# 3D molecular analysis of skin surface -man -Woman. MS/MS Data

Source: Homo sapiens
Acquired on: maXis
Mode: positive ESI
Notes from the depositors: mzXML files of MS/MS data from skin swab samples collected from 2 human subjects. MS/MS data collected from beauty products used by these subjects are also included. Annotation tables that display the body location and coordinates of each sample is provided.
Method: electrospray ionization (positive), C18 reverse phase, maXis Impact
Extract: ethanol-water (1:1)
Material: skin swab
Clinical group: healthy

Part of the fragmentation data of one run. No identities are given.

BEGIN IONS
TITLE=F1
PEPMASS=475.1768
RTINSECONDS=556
91.9538 254
119.0685 324
132.9885 315
135.0022 999
199.2222 280
226.9566 552
232.9052 377
268.9403 421
270.9727 902
310.2451 315
336.9079 377
336.9152 272
338.9680 289
340.9632 430
342.9622 342
403.1723 254
404.9242 456
406.9510 815
409.3084 342
472.3344 447
473.2273 359
473.3441 280
END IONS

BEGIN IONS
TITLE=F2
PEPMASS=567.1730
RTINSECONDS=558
158.0181 132
158.9675 122
184.8800 122
226.9490 671
253.8726 183
262.9467 129
265.9593 112
294.9338 295
295.9663 139
304.6660 227
362.9262 999
363.9208 146
364.9148 142
382.8467 115
399.2024 139
430.9119 311
430.9733 135
431.0584 159
490.1219 135
502.8731 115
564.4271 139
565.3582 176
END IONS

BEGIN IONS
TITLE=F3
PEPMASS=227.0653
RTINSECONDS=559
75.0669 204
85.8830 272
90.9737 265
111.0802 166
126.9749 155
141.9623 144
143.0645 151
149.1322 166
153.1168 76
158.9636 999
161.0844 76
180.0902 136
184.9693 170
186.9148 114
186.9773 208
197.0984 148
198.1171 76
204.0337 155
212.9692 132
225.1118 193
225.1453 178
225.1990 132
END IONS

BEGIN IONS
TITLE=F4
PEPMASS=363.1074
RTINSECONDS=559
88.0129 70
111.8533 94
127.8846 64
129.0483 74
129.9790 70
134.9945 88
144.9652 86
158.9608 212
186.1457 75
214.7671 97
218.9514 68
226.9488 999
227.0302 72
227.1951 61
227.9448 81
253.8853 61
303.1087 74
317.1772 81
361.1121 66
361.1463 105
361.2145 88
361.2599 64
END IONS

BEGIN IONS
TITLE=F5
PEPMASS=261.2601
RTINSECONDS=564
75.0413 438
96.1001 348
142.8842 438
194.0222 292
259.0776 752
259.1101 999
END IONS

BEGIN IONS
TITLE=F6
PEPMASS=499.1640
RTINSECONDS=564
90.9740 87
129.9795 109
145.8752 93
158.9648 151
184.8889 87
207.8236 111
226.9511 999
259.1190 65
270.9911 85
294.9366 121
298.9842 71
361.1819 75
362.9179 145
362.9538 141
363.9296 91
430.9280 178
434.6619 73
434.8943 79
459.9518 83
496.3276 113
496.8339 83
497.2686 77
END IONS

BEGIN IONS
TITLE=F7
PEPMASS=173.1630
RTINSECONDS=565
104.9578 890
159.0860 582
163.9870 672
164.1144 999
END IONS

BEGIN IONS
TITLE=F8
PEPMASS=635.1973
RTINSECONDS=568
74.9307 182
90.9774 178
107.9650 211
158.9653 220
173.1541 178
184.8907 166
226.9501 887
243.9807 216
244.8922 199
283.2650 182
361.3881 174
362.9242 999
367.0729 203
430.9160 920
431.9095 166
498.8944 311
615.7441 195
631.4257 220
632.3135 166
632.4411 211
633.3371 170
633.3804 170
END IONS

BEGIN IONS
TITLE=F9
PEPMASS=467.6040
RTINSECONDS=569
129.9858 202
191.8986 185
226.9547 283
239.1226 277
260.8666 196
265.9587 999
284.7440 139
288.2231 167
293.7284 167
294.1890 127
315.0009 173
376.8706 272
379.0602 179
385.1590 283
399.2144 208
403.0722 237
403.3878 219
462.2615 300
465.2203 185
465.2455 144
465.2954 208
465.4113 185
END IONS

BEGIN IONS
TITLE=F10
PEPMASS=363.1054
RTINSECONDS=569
127.8958 87
158.9644 280
160.9405 53
179.0423 89
218.0954 72
226.9484 999
228.1228 60
228.9771 41
294.9300 55
298.0169 75
304.3397 128
360.1676 80
361.1044 157
361.1459 109
END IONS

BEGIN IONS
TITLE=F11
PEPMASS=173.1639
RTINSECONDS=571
148.9063 508
160.1080 999
161.1198 754
164.9102 333
END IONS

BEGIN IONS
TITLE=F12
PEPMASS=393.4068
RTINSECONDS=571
129.9836 869
133.1629 282
157.9682 804
173.0757 717
207.9519 760
230.9899 869
260.9438 804
279.7931 999
280.0128 717
283.2050 630
286.3480 782
324.1432 304
349.2366 977
391.1807 434
391.3027 738
END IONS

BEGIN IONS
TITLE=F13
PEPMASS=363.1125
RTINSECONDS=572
90.9814 142
92.9180 99
98.9867 174
105.8463 89
124.0017 181
130.0995 78
137.1068 166
158.9626 790
226.9501 999
227.9519 237
228.9564 120
267.9756 96
294.9476 156
347.1319 142
361.1074 103
361.1406 241
END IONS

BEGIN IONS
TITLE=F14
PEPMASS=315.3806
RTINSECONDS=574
83.0850 153
89.8651 576
95.9575 376
135.0085 505
135.9976 552
168.8870 70
191.1389 635
213.1026 188
245.0609 541
249.8373 564
251.3146 282
271.9050 400
273.8673 376
278.0354 435
296.2098 212
309.0828 541
310.3295 212
313.2073 999
END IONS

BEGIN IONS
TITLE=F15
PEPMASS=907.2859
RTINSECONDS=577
158.9624 401
190.8526 321
218.2747 321
226.9494 999
227.9515 253
268.9662 333
350.9379 271
362.9232 574
374.9030 265
402.9163 296
430.9149 592
477.3041 339
499.9119 259
516.2355 278
566.8809 345
626.8295 259
634.8719 518
702.8583 629
770.8596 284
849.6186 296
903.5518 493
904.1271 271
END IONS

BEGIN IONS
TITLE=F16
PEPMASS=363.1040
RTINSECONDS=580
151.9199 98
158.9614 860
173.0808 133
197.9769 110
200.1920 58
215.0937 121
226.9494 999
227.9573 92
228.9709 124
239.2609 78
308.8304 150
320.1891 95
359.1259 113
361.0970 115
361.1452 115
361.1953 188
361.2255 141
END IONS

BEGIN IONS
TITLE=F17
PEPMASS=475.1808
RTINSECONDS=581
134.0183 107
135.0006 312
169.0134 185
200.9473 156
233.1175 156
240.8981 136
245.0604 169
259.1306 136
270.9764 999
271.0815 136
272.7254 160
285.1032 201
336.9250 127
338.8507 148
338.9628 193
362.9142 173
405.9534 136
406.9484 132
409.3200 140
419.0102 136
428.9333 185
473.3420 506
END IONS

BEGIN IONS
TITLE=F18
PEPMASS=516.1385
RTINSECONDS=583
158.9650 216
226.9517 999
242.9190 724
243.9497 300
244.9265 308
246.9799 325
257.9661 308
264.9251 400
265.9657 208
270.9702 200
312.0453 308
314.0239 383
315.0117 466
328.1892 258
346.1864 341
377.0906 291
379.9050 291
379.9321 216
380.9140 325
512.4402 258
513.3956 291
514.2526 233
END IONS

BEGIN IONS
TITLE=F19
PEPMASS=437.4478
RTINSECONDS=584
119.0425 600
184.8884 431
208.1674 999
264.8802 677
284.8149 677
301.9704 569
335.1147 784
336.8764 431
369.0818 600
371.1528 630
388.8548 584
422.9386 123
435.2626 692
435.3238 600
END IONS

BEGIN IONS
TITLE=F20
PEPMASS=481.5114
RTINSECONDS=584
121.0044 950
134.9970 655
158.9661 950
206.1284 556
216.9205 770
226.9435 475
275.1135 393
289.1058 491
299.7856 491
343.9176 802
345.2399 278
381.1828 999
381.2799 131
413.2836 311
441.2981 851
453.7285 82
479.2675 753
END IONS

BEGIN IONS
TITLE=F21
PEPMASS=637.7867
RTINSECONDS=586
120.9826 145
135.0028 166
155.1750 170
158.9629 293
184.1102 174
226.9501 974
261.1823 163
283.2525 148
285.7294 217
287.1404 156
295.0197 170
321.3484 177
362.9286 999
363.0215 163
404.9170 145
430.9112 709
499.8938 148
569.3168 181
573.3372 145
604.4422 199
634.4651 395
636.0212 177
END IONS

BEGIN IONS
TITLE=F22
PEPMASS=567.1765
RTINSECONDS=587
153.0926 143
158.9613 593
191.8330 140
226.9510 999
227.9569 140
227.9683 170
265.9552 166
294.9324 263
295.9500 137
362.9250 256
409.7563 146
427.7775 160
430.2875 133
430.9144 886
431.9197 180
432.9589 173
462.9176 170
498.8992 386
522.7087 153
529.8206 190
534.3409 146
565.4348 153
END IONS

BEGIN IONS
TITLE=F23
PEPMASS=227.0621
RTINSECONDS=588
90.9797 303
98.9611 416
112.9633 174
130.9499 265
143.9612 484
145.9544 295
158.9634 999
158.9839 492
170.0816 318
194.0917 303
197.1052 257
211.0284 318
212.1282 386
225.1341 371
END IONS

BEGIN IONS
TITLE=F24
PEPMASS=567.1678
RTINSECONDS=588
134.9996 188
151.1661 178
158.9606 141
170.0141 164
206.9867 168
226.9485 999
265.9538 124
294.9411 339
294.9823 201
295.9434 181
303.1166 127
305.9640 134
311.1439 117
333.3946 131
357.0940 174
362.9270 986
362.9991 191
363.9323 144
364.8951 124
430.9156 657
431.9177 205
565.4476 188
END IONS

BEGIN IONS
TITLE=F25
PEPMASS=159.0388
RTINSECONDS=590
91.0517 897
99.9213 612
113.1367 795
121.0986 999
131.0639 530
132.0655 816
145.0737 673
146.0874 877
147.1021 999
END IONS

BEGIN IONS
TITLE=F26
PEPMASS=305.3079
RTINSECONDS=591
129.9858 310
133.0779 569
212.0666 844
244.2886 930
261.1333 327
272.0391 740
287.1021 585
303.1014 706
303.1411 999
303.2298 551
END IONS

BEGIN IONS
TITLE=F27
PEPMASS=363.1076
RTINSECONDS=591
90.9737 106
158.9640 241
160.9607 44
199.9220 83
217.1033 104
226.1944 75
226.9499 999
227.9454 104
284.1634 101
294.9539 88
361.1085 189
361.1614 127
END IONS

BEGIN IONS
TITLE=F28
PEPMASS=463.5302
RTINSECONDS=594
132.9908 500
158.9615 487
226.9483 999
245.0358 487
266.9632 292
270.9738 341
294.9302 171
326.8680 292
345.4134 244
375.2116 317
378.1970 353
382.1582 487
393.2181 365
394.2170 317
409.1756 560
430.9390 487
435.3577 390
460.2575 414
460.7999 439
461.1587 244
461.3040 134
END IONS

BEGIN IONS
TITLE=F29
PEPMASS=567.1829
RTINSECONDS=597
89.9575 136
158.9612 187
184.8018 92
226.8416 90
226.9494 999
270.9707 112
294.9336 451
298.0242 92
362.9226 514
363.9733 102
364.9183 92
430.9177 170
432.9367 107
458.9440 104
498.9237 97
499.3594 87
532.3602 92
534.3362 138
549.4221 87
563.5648 112
564.4627 102
565.3688 153
END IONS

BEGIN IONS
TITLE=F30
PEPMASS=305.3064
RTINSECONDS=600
164.1571 999
266.0630 749
303.1119 696
END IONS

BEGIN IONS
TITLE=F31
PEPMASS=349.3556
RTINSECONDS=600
142.8836 636
158.9624 599
212.1013 799
218.1776 654
270.8490 926
286.0010 963
307.2449 836
308.1245 654
311.7255 999
317.2159 508
346.8641 218
347.1386 836
347.1792 654
END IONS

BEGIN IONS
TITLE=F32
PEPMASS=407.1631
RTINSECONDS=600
112.9586 305
132.9860 407
135.0003 462
221.1946 324
254.1325 259
270.9753 999
271.9767 398
291.8828 342
339.1584 296
346.1937 324
360.8701 287
405.1399 250
405.1745 426
405.2200 333
405.2480 278
END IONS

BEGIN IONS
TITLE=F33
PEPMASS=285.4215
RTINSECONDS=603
103.9570 345
131.1021 345
145.0564 363
156.9545 300
160.8851 472
192.8715 363
215.8871 836
217.8576 336
217.8929 572
218.8927 400
220.8754 454
233.8901 481
235.8968 318
243.1830 445
243.2286 427
244.0090 345
245.8807 999
247.9035 481
251.9173 390
257.9248 463
261.8640 400
261.8929 327
END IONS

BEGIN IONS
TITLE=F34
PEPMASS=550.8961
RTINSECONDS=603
115.9624 716
216.0844 869
250.8793 586
269.0937 977
269.2602 695
297.3374 825
298.3485 977
299.3445 999
315.8463 478
347.0314 716
365.7176 869
386.9107 716
397.9514 760
449.7823 630
463.8161 413
473.0580 478
496.2647 825
503.2574 630
546.7711 847
547.3808 217
END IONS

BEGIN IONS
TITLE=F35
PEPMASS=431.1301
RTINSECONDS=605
120.0323 120
158.9623 152
158.9985 155
162.0431 73
173.0758 139
201.0068 57
224.2834 73
226.9502 999
227.9473 109
228.2762 54
228.9532 114
229.0164 73
245.0514 63
245.7871 93
252.8688 79
294.9337 73
429.2513 73
429.3138 122
END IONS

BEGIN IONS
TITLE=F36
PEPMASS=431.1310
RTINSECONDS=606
101.9299 80
158.9630 360
165.0122 108
191.8570 118
208.1755 71
212.8320 82
226.9129 115
226.9470 999
227.9494 78
228.9467 73
229.1153 71
241.1079 139
242.0914 144
293.9975 71
297.1413 45
357.1750 49
362.9333 92
363.9268 71
387.1683 120
391.1801 90
397.7403 57
401.1843 59
END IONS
